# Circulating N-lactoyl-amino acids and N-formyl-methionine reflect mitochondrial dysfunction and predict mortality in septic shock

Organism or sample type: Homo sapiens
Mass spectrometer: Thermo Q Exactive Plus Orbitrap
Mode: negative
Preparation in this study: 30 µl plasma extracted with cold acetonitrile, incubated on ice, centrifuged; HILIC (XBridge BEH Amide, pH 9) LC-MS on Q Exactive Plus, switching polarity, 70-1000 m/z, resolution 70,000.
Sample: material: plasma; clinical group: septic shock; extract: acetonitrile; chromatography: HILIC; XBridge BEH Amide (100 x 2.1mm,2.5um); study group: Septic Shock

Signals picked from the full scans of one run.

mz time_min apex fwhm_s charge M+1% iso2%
97.030 2.57 2.1e5 12 - - -
256.236 2.57 1.9e5 6 - - -
214.109 2.57 1.9e5 8 - - -
215.066 2.57 1.9e5 13 - - -
184.000 2.57 1.9e5 7 - - -
143.083 2.57 1.7e5 6 - - -
182.094 2.57 1.6e5 24 - - -
296.617 2.57 1.6e5 12 - - -
414.987 2.57 1.6e5 7 - - -
201.113 2.57 1.5e5 11 - - -
199.098 2.57 1.5e5 11 - - -
315.137 2.57 1.4e5 11 - - -
167.108 2.57 1.4e5 17 - - -
79.955 2.57 1.3e5 10 - - -
106.059 2.57 1.3e5 8 - - -
233.925 2.57 1.3e5 8 - - -
156.058 2.57 1.2e5 12 - - -
143.071 2.57 1.2e5 12 - - -
247.544 2.57 1.1e5 11 - - -
269.140 2.57 1.1e5 5 - - -
155.083 2.57 1.1e5 6 - - -
199.007 2.57 9.1e4 14 - - -
596.261 2.57 7.8e4 8 - - -
132.868 2.57 7.1e4 10 - - -
156.001 2.57 6.4e4 19 - - -
119.017 2.59 1.1e6 11 - - -
113.024 2.59 1.1e6 13 - - -
232.925 2.59 1.1e6 8 - - -
117.055 2.59 9.8e5 6 - - -
377.032 2.59 8.2e5 10 1 18 -
103.015 2.59 8.0e5 7 - - -
332.985 2.59 7.8e5 10 1 13 -
203.549 2.59 7.4e5 7 2 20 -
282.021 2.59 7.1e5 7 - - -
79.957 2.59 7.1e5 12 - - -
181.087 2.59 7.0e5 8 - - -
196.994 2.59 7.0e5 10 - - -
157.087 2.59 6.5e5 11 - - -
283.265 2.59 5.8e5 11 - - -
399.013 2.59 4.8e5 8 - - -
145.014 2.59 4.8e5 30 - - -
286.104 2.59 4.7e5 10 - - -
292.283 2.59 4.7e5 8 - - -
297.814 2.59 4.7e5 8 - - -
275.103 2.59 4.2e5 8 - - -
155.008 2.59 4.1e5 7 2 25 -
213.086 2.59 4.1e5 7 2 30 -
154.947 2.59 3.9e5 8 - - -
183.103 2.59 3.9e5 11 - - -
147.512 2.59 3.7e5 6 - - -
235.026 2.59 3.7e5 12 - - -
341.125 2.59 3.7e5 8 - - -
349.167 2.59 3.5e5 11 - - -
256.961 2.59 3.4e5 7 - - -
471.243 2.59 3.1e5 10 - - -
511.219 2.59 2.9e5 7 - - -
311.023 2.59 2.8e5 17 - - -
315.042 2.59 2.7e5 11 - - -
171.078 2.59 2.4e5 14 - - -
88.004 2.59 2.4e5 10 - - -
514.284 2.59 2.3e5 8 - - -
292.946 2.59 2.2e5 6 - - -
293.177 2.59 2.2e5 12 - - -
232.979 2.59 1.9e5 8 - - -
271.167 2.59 1.9e5 10 - - -
461.219 2.59 1.7e5 11 - - -
745.120 2.59 1.7e5 8 - - -
397.151 2.59 1.7e5 12 - - -
657.010 2.59 1.6e5 10 - - -
214.094 2.59 1.6e5 8 - - -
490.976 2.59 1.4e5 6 - - -
166.039 2.59 1.4e5 6 - - -
291.172 2.59 1.4e5 6 - - -
182.032 2.59 1.3e5 11 - - -
292.892 2.59 1.3e5 7 - - -
191.075 2.59 1.2e5 11 - - -
170.997 2.59 1.2e5 13 - - -
122.976 2.59 1.2e5 23 - - -
112.040 2.59 1.2e5 12 - - -
195.066 2.59 1.1e5 7 - - -
187.098 2.59 1.1e5 6 - - -
305.009 2.59 1.1e5 14 - - -
166.984 2.59 9.6e4 11 - - -
227.129 2.59 8.3e4 14 - - -
73.759 2.60 1.2e6 14 - - -
407.136 2.60 9.9e5 12 1 24 -
391.104 2.60 8.2e5 11 1 23 -
448.307 2.60 7.5e5 11 - - -
225.077 2.60 7.0e5 11 1 14 -
285.207 2.60 6.8e5 11 1 19 -
389.092 2.60 6.1e5 10 1 21 -
209.046 2.60 5.1e5 10 - - -
170.074 2.60 4.2e5 12 - - -
343.139 2.60 4.2e5 12 - - -
230.049 2.60 3.4e5 7 - - -
170.082 2.60 2.9e5 10 - - -
166.051 2.60 2.8e5 11 - - -
158.950 2.60 2.6e5 11 - - -
115.945 2.60 2.4e5 6 - - -
497.276 2.60 2.2e5 10 - - -
